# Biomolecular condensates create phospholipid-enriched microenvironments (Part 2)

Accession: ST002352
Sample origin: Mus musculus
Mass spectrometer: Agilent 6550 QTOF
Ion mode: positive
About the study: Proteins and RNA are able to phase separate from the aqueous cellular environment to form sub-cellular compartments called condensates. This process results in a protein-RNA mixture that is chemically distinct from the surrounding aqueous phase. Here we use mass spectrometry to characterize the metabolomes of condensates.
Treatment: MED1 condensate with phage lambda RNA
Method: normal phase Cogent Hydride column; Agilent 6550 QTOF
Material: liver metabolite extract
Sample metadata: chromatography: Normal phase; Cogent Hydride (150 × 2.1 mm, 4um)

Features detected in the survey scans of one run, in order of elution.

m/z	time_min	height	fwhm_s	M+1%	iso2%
259.1	9.90	3.4e4	4	-	-
89.1	9.90	2.6e4	9	-	-
224.1	9.90	2.5e4	16	-	-
828.5	9.94	2.4e4	6	-	-
318.3	9.94	2.2e4	4	-	-
641.1	9.95	2.5e4	4	-	-
176.1	9.98	2.6e4	16	-	-
106.0	10.02	3.0e4	4	-	-
703.6	10.12	2.2e4	5	-	-
340.1	10.13	2.8e4	5	-	-
332.2	10.15	1.9e4	5	-	-
318.2	10.17	1.8e4	5	-	-
131.1	10.18	3.5e4	22	-	-
690.1	10.18	2.6e4	4	-	-
224.1	10.20	2.3e4	9	-	-
262.2	10.23	3.2e4	10	-	-
443.2	10.23	3.1e4	6	-	-
173.1	10.27	3.3e4	14	-	-
351.2	10.27	2.9e4	10	-	-
583.1	10.27	2.7e4	4	-	-
161.1	10.37	2.6e4	13	-	-
84.0	10.48	3.1e4	5	-	-
174.1	10.58	2.8e4	7	-	-
321.1	10.60	2.8e4	9	-	-
249.1	10.63	3.5e4	11	-	-
190.1	10.63	2.7e4	9	-	-
351.2	10.65	3.3e4	16	-	-
60.0	10.65	2.7e4	6	-	-
173.1	10.68	3.1e4	15	-	-
242.3	10.91	3.5e4	7	-	-
565.1	11.13	3.2e4	4	-	-
153.1	11.19	3.4e4	7	-	-
173.0	11.19	3.2e4	4	-	-
222.1	11.28	3.4e4	26	-	-
191.1	11.28	3.1e4	5	-	-
145.1	11.36	3.3e4	10	-	-
269.2	11.37	2.2e4	4	-	-
159.1	11.39	3.4e4	24	-	-
173.1	11.41	3.1e4	27	-	-
265.0	11.44	2.6e4	5	-	-
